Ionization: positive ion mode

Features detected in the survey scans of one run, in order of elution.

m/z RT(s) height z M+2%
479.580 113 3.1e4 2 -
310.176 113 1.5e4 - -
670.106 113 8.9e3 1 -
707.053 113 8.6e3 - -
517.530 113 6.6e3 - -
490.570 113 4.5e3 2 -
263.068 114 2.9e4 - -
498.553 114 1.7e4 2 -
279.092 114 8.6e3 - -
487.578 114 6.6e3 2 -
506.550 114 4.9e3 2 -
651.320 114 1.6e4 1 6
245.061 114 7.4e3 - -
326.164 114 6.6e3 2 -
468.067 114 5.2e3 2 -
346.526 114 4.2e3 - -
654.095 114 2.1e4 1 -
267.029 114 1.5e4 - -
131.049 114 1.3e4 - -
572.137 114 1.3e4 - -
333.990 114 1.3e4 - -
188.067 114 1.1e4 - -
302.001 114 1.0e4 - -
234.059 114 9.6e3 1 -
245.058 114 8.4e3 - -
453.066 114 8.2e3 - -
487.039 114 6.4e3 - -
692.047 114 5.5e3 - -
117.056 114 5.4e3 - -
935.125 114 4.7e3 1 -
352.000 114 4.2e3 - -
120.336 114 3.8e4 - -
149.059 114 3.1e4 1 -
102.046 114 2.1e4 - -
91.054 114 1.9e4 1 -
119.071 114 1.6e4 - -
204.033 114 1.1e4 1 -
93.069 114 1.1e4 - -
77.038 114 8.8e3 - -
391.093 114 6.4e3 - -
534.189 114 5.6e3 - -
210.050 114 4.7e3 - -
286.574 114 4.6e3 - -
233.552 114 4.5e3 - -
388.085 114 4.4e3 2 -
272.021 114 4.2e3 - -
467.077 114 4.0e3 - -
339.066 115 6.3e3 2 -
447.594 115 4.4e3 - -
677.120 115 3.8e3 - -
550.118 115 1.3e4 1 -
439.595 115 8.9e3 - -
510.558 115 5.7e3 2 -
294.536 115 5.4e3 - -
589.138 115 3.1e4 1 4
491.586 115 8.3e3 2 -
281.113 115 5.1e3 - -
592.610 115 4.5e3 2 -
499.582 115 3.8e3 2 -
573.143 116 2.5e4 1 -
306.051 116 1.7e4 2 -
462.100 116 1.2e4 - -
314.047 116 8.9e3 2 -
476.037 116 6.7e3 - -
315.055 116 5.4e3 2 -
611.101 116 4.0e3 - -
438.087 116 4.0e3 - -
336.070 116 3.4e4 1 6
287.076 116 4.6e3 2 -
480.071 116 4.4e3 2 -
367.149 116 2.8e4 1 -
617.202 116 1.3e4 - -
298.115 116 1.2e4 - -
440.089 116 1.0e4 2 -
459.065 116 6.0e3 1 -
438.743 116 5.1e3 - -
600.606 116 4.4e3 2 -
472.279 116 3.8e3 2 -
308.687 117 4.8e3 2 -
449.733 117 4.4e3 - -
459.600 117 1.0e4 - -
327.810 117 5.0e3 - -
467.060 117 5.0e3 - -
448.085 117 4.5e3 2 -
600.067 117 4.1e3 - -
401.214 117 1.3e4 - -
392.713 117 9.1e3 2 -
480.253 117 8.3e3 - -
381.723 117 6.6e3 2 -
240.102 118 2.4e4 1 -
489.235 118 1.5e4 1 -
262.083 118 5.2e3 - -
136.062 118 2.4e4 - -
342.165 118 9.0e3 - -
612.082 118 4.8e3 - -
856.142 118 4.7e3 1 -
447.548 118 4.6e3 - -
451.602 118 4.3e3 - -
145.002 118 3.8e3 - -
574.128 118 3.4e4 - -
